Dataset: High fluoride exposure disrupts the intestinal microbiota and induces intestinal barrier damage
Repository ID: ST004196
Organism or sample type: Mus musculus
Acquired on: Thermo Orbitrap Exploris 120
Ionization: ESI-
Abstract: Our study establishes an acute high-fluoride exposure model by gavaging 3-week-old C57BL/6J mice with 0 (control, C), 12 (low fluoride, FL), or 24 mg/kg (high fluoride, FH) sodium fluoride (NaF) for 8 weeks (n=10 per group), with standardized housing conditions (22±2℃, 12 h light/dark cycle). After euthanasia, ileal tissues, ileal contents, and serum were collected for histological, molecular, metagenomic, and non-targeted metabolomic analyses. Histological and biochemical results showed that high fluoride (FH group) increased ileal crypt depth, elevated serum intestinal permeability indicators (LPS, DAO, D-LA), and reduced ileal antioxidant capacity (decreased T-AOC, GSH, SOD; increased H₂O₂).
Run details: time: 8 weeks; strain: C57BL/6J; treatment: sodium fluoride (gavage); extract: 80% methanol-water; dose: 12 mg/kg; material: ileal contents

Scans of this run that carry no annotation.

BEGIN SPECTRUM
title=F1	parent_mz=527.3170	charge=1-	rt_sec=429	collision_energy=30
mass|int
527.3196|67
511.1929|8
437.6509|23
434.2574|11
433.2625|100
404.1896|13
134.8945|8
118.0654|8
100.9335|48
80.9652|8
END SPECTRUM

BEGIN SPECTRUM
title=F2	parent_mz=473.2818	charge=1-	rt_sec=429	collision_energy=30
mass|int
473.2816|100
405.2662|2
383.2134|1
264.7789|1
END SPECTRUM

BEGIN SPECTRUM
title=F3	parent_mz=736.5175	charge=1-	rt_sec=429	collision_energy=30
mass|int
736.5151|100
200.8584|1
116.9282|1
END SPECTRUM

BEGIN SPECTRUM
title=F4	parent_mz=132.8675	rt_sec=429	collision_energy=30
mass|int
132.8675|41
115.9204|100
100.9333|22
END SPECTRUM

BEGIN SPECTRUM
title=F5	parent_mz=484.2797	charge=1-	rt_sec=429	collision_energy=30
mass|int
484.2811|10
256.2351|2
102.9313|6
101.9335|40
100.9334|100
END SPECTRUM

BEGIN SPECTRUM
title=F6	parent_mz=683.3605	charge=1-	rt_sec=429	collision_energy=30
mass|int
683.3605|100
438.3932|2
426.3937|2
383.3536|3
382.3704|1
267.2326|1
255.2325|1
242.9965|1
128.0105|1
116.9289|3
100.9336|2
84.0251|1
75.9305|4
END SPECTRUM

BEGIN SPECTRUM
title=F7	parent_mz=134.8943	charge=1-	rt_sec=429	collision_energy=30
mass|int
134.9216|1
134.8943|100
134.8676|3
END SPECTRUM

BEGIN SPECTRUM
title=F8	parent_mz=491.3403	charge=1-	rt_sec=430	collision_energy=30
mass|int
436.2616|3
435.2615|100
434.2639|21
433.2614|2
END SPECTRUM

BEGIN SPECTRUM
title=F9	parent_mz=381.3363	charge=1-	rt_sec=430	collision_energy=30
mass|int
381.3355|100
335.3309|12
END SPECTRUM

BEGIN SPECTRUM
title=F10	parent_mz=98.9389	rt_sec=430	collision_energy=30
mass|int
98.9389|100
98.9068|1
97.9310|1
END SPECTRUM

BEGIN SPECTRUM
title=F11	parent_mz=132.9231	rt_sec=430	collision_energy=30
mass|int
132.9227|40
116.9200|2
115.9204|100
100.9334|22
END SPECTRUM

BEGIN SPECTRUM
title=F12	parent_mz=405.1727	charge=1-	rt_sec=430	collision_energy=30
mass|int
405.1723|100
387.1619|37
369.1530|16
361.1816|4
343.1727|10
253.0543|5
233.9998|5
225.9929|4
219.9237|4
212.9879|4
211.0065|5
142.9440|4
128.9646|6
127.9574|8
116.9282|81
114.9490|5
100.9335|58
99.9256|86
84.9387|11
END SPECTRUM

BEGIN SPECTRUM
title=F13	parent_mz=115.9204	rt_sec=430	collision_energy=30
mass|int
115.9204|100
99.9257|4
END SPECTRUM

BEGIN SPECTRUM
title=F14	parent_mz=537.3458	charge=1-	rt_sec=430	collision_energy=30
mass|int
519.4631|3
507.4946|8
506.4930|10
505.4800|4
504.4750|7
489.4803|3
488.4824|8
455.3167|5
434.2625|8
433.3375|5
433.2622|100
297.2634|4
296.2590|10
281.2673|18
280.2640|67
263.2383|11
256.2375|3
255.2314|8
254.2481|14
238.2253|9
237.2218|38
152.9948|4
144.9226|3
127.9243|9
100.9336|12
END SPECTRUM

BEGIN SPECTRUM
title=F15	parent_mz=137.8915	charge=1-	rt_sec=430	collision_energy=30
mass|int
137.8914|100
119.8571|1
93.0342|1
END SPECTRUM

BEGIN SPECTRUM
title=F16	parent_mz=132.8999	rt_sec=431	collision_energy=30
mass|int
132.8999|100
116.9205|3
115.9205|98
100.9334|24
END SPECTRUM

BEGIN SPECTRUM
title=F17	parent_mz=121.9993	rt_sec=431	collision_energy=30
mass|int
121.9993|59
95.1088|4
41.9985|100
END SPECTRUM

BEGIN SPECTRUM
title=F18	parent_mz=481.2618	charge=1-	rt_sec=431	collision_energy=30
mass|int
409.3104|3
101.9336|3
100.9333|100
98.9390|3
END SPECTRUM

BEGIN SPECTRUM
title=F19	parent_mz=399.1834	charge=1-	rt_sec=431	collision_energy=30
mass|int
100.9334|100
END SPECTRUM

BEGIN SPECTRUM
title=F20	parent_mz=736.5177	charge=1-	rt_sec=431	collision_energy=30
mass|int
736.5168|100
687.6750|1
687.5441|7
669.5078|4
509.4770|1
381.3339|2
355.3231|1
279.2318|9
200.8578|1
158.8998|1
116.9287|3
81.9485|11
80.9645|1
END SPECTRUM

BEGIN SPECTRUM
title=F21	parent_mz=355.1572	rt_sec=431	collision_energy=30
mass|int
355.1582|100
337.1472|3
311.1691|17
309.3156|58
293.1573|5
174.8625|3
116.9283|38
100.9334|13
84.9384|8
END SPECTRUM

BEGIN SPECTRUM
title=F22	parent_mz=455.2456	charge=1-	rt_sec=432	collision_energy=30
mass|int
437.2378|4
409.2842|2
116.9284|2
100.9334|100
END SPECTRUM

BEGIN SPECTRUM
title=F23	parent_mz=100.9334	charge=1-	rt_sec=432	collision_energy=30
mass|int
100.9333|100
99.9256|1
END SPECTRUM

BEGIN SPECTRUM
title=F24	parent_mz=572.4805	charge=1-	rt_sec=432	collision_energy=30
mass|int
507.3192|57
291.1323|61
100.9341|67
95.9893|53
80.9649|100
END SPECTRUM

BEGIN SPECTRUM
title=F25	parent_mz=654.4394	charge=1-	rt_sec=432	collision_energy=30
mass|int
355.3211|2
116.9282|100
END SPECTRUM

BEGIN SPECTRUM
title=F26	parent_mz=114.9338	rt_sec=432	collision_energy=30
mass|int
114.9338|100
99.9255|5
97.9312|2
47.0024|1
44.9982|1
41.9985|1
END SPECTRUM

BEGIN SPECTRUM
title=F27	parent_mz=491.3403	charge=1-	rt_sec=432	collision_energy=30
mass|int
436.2619|3
435.2614|100
434.2639|20
96.9603|2
END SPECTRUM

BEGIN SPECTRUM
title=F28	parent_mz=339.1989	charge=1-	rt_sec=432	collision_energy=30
mass|int
339.1979|100
314.7602|1
280.7135|1
75.0083|2
END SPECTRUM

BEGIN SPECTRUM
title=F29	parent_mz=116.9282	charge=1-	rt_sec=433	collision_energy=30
mass|int
116.9283|100
99.9255|2
END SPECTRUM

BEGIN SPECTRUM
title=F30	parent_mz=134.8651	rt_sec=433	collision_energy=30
mass|int
134.9219|1
134.8943|100
134.8672|4
END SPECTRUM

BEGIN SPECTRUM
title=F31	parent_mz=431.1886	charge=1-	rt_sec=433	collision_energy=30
mass|int
431.1902|10
414.1807|19
413.1796|3
396.1679|26
395.1640|5
394.1518|5
388.2029|5
378.1513|3
370.1880|3
321.0731|5
295.0574|7
294.0562|4
285.0529|3
282.0501|7
281.0464|10
264.0379|3
263.0365|5
240.0382|4
239.0381|3
117.9284|25
116.9282|78
101.9335|14
101.9258|3
100.9335|47
100.9257|36
99.9256|100
85.9388|6
84.9386|14
END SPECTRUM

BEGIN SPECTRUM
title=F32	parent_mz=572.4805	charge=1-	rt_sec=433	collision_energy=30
mass|int
332.4103|15
311.2237|39
279.2321|100
116.9283|24
100.9335|16
80.9653|16
END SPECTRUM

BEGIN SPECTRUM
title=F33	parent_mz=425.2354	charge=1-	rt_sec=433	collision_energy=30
mass|int
425.2352|100
409.4598|1
407.2278|3
406.4833|1
381.2462|11
363.2329|5
362.1738|1
357.3242|1
356.3181|2
133.1578|1
116.9283|30
100.9335|7
99.9257|3
85.0380|1
84.9386|6
END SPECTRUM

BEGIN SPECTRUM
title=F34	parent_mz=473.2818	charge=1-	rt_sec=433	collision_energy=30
mass|int
473.2816|100
405.2636|1
359.0899|1
210.2046|1
120.8995|1
END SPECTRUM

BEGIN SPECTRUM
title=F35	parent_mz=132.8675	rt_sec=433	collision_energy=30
mass|int
132.8676|55
115.9204|100
100.9334|22
END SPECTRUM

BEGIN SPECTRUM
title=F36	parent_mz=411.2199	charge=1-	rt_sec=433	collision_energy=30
mass|int
411.2194|31
394.2157|10
368.2314|53
367.2297|7
350.2198|17
349.2188|6
135.0565|5
117.9284|40
117.8628|5
116.9282|100
101.9337|9
100.9331|27
99.9256|11
85.9389|8
84.9383|21
END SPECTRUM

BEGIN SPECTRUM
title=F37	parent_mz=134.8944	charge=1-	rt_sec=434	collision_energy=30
mass|int
134.9218|1
134.8943|100
134.8672|4
END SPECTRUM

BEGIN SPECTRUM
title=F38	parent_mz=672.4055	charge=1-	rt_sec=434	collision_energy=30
mass|int
672.4063|7
636.4161|4
626.5691|24
626.4326|5
605.2233|4
604.4720|6
465.3011|4
380.1765|3
379.1771|5
310.2092|3
309.2061|5
292.1994|3
291.1962|4
281.2469|5
280.2365|4
279.2320|10
255.2318|17
152.9953|11
144.9239|4
134.8944|92
128.0100|10
117.9288|6
116.9283|100
114.9338|5
100.9331|11
99.9256|3
80.9649|4
78.9590|7
END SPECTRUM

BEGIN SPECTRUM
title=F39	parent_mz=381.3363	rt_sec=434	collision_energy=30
mass|int
381.3359|100
335.3312|13
END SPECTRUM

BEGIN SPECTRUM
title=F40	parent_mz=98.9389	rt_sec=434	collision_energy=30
mass|int
98.9389|100
98.9067|1
97.9308|1
END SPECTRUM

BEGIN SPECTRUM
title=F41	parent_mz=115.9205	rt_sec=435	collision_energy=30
mass|int
115.9204|100
99.9256|4
END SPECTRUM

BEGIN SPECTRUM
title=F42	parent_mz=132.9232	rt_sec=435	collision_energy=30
mass|int
132.9228|41
116.9203|3
115.9204|100
100.9334|22
END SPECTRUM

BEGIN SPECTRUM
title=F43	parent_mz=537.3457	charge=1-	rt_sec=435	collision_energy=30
mass|int
507.4945|18
506.4933|22
504.4779|12
433.2637|79
296.2589|20
281.2669|35
280.2640|100
268.2650|9
263.2363|16
255.2321|13
254.2488|23
241.2163|11
238.2254|14
237.2213|66
144.9231|6
127.9239|20
116.9281|8
100.9337|22
END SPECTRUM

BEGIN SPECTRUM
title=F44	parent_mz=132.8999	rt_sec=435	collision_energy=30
mass|int
132.8999|89
116.9203|2
115.9204|100
100.9333|22
END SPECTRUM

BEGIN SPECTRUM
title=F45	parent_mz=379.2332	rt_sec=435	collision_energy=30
mass|int
361.1456|10
360.8611|5
343.1363|7
335.1676|14
333.3147|19
333.2279|100
317.1559|9
275.1482|13
238.8347|8
116.9283|70
100.9336|23
99.9254|26
94.0738|6
84.9386|13
END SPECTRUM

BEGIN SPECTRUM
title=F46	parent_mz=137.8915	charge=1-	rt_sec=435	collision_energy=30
mass|int
137.8915|100
93.0341|1
END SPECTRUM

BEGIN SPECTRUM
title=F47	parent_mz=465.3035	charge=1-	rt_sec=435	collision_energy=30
mass|int
465.3029|100
96.9599|8
END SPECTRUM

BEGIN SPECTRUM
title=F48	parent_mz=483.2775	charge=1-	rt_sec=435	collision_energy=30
mass|int
483.2762|13
255.2324|11
101.9334|4
100.9334|100
END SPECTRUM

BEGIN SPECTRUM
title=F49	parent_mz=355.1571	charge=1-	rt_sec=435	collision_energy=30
mass|int
355.1576|23
338.1493|10
312.1696|56
311.1678|8
310.3185|5
309.3158|14
294.1592|18
293.1574|2
284.1753|3
117.9284|57
116.9283|100
101.9335|13
100.9334|24
100.9258|3
99.9258|8
85.9386|10
84.9385|23
END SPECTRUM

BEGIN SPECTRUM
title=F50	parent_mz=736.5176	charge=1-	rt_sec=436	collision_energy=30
mass|int
736.5165|100
81.8371|4
END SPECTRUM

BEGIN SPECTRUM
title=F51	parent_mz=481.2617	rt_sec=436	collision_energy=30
mass|int
284.2668|10
283.2631|6
152.9957|2
151.0761|2
116.9287|4
101.9335|2
100.9334|100
98.9390|8
END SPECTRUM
